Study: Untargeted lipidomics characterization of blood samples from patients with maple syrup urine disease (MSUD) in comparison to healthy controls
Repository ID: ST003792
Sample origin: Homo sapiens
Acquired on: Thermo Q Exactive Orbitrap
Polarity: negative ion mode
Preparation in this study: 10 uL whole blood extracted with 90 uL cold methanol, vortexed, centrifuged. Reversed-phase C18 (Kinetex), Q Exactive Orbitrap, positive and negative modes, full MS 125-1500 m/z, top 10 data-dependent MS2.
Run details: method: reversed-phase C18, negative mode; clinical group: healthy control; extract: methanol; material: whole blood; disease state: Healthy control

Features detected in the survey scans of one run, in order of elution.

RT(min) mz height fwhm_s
1.79 461.3275 1.9e4 24
1.79 563.2177 1.9e4 2
1.79 507.2569 1.6e4 3
1.79 255.2463 1.5e4 4
1.79 529.3048 1.1e4 3
1.79 309.1533 9.9e3 4
1.80 993.4110 1.8e4 3
1.81 460.2452 4.6e4 4
1.81 664.3836 4.1e4 4
1.81 526.2507 3.6e4 4
1.81 504.3101 2.7e4 4
1.81 464.3462 2.7e4 9
1.81 750.3850 2.4e4 4
1.81 925.4623 2.1e4 3
1.81 762.3844 1.7e4 3
1.81 806.4100 1.3e4 4
1.81 680.3420 5.2e4 3
1.81 782.3672 3.9e4 4
1.81 769.3792 3.2e4 2
1.81 323.1898 3.2e4 3
1.81 525.2428 2.7e4 3
1.81 507.3691 2.7e4 9
1.81 390.6800 2.5e4 3
1.81 910.4726 1.2e4 15
1.81 668.3428 1.2e4 2
1.82 694.3579 1.9e5 3
1.82 594.3415 9.7e4 3
1.82 421.2267 8.1e4 3
1.82 357.2649 3.9e4 12
1.82 542.2890 3.7e4 5
1.82 535.3096 2.6e4 2
1.82 540.2945 1.9e4 3
1.82 180.9226 1.3e4 60
1.82 502.2939 1.2e4 4
1.83 323.2593 2.5e5 3
1.83 345.2436 1.0e5 3
1.83 348.2628 5.6e4 3
1.83 337.1845 3.8e4 11
1.83 583.1869 3.7e4 2
1.83 618.3411 3.5e4 3
1.83 311.2594 3.1e4 8
1.83 512.2994 2.6e4 2
1.83 531.2729 2.5e4 3
1.83 329.2488 2.2e4 25
1.83 520.3041 1.6e4 3
1.83 481.2357 1.5e4 4
1.83 788.4002 1.5e4 3
1.83 225.0249 1.2e4 8
1.83 568.2787 1.2e4 3
1.83 888.4871 1.2e4 7
1.83 148.0392 1.0e4 8
1.83 204.0258 9.4e3 6
1.84 600.3310 9.8e4 3
1.84 576.3309 8.6e4 5
1.84 604.7825 3.5e4 3
1.84 678.3991 1.9e4 3
1.84 706.3580 1.5e4 5
1.84 528.2736 1.5e4 4
1.84 367.2856 1.4e4 7
1.84 306.2522 1.1e4 53
1.85 457.2362 1.7e5 4
1.85 722.3871 6.0e4 3
1.85 339.1394 4.0e4 3
1.85 469.3536 3.4e4 2
1.85 596.2733 3.1e4 5
1.85 567.2709 1.7e4 3
1.85 469.0293 1.5e4 27
1.85 532.2521 1.3e4 3
1.85 738.3830 1.0e4 3
1.86 608.3573 1.8e5 2
1.86 431.3166 1.3e5 3
1.86 433.2360 1.2e5 3
1.86 321.2436 9.0e4 5
1.86 449.3276 7.9e4 3
1.86 483.3694 5.5e4 9
1.86 622.3363 3.4e4 3
1.86 557.3331 2.0e4 12
1.86 741.3831 1.4e4 2
1.86 161.0809 1.1e4 5
1.87 498.2623 2.2e5 3
1.87 604.3640 1.3e5 3
1.87 407.1875 5.3e4 6
1.87 554.3472 4.9e4 3
1.87 611.0374 4.4e4 3
1.87 720.3709 4.3e4 2
1.87 708.3734 3.9e4 5
1.87 147.7897 3.7e4 6
1.87 183.0118 3.5e4 7
1.87 342.2649 3.1e4 2
1.87 456.3331 2.6e4 3
1.87 493.3538 1.7e4 18
1.87 355.2493 1.4e4 11
1.87 423.1620 1.4e4 2
1.87 271.1189 1.3e4 34
1.88 572.3374 1.7e5 3
1.88 441.3586 5.8e4 3
1.88 474.2628 4.2e4 4
1.88 621.3051 4.0e4 2
1.88 365.2699 3.5e4 3
1.88 692.4145 3.0e4 3
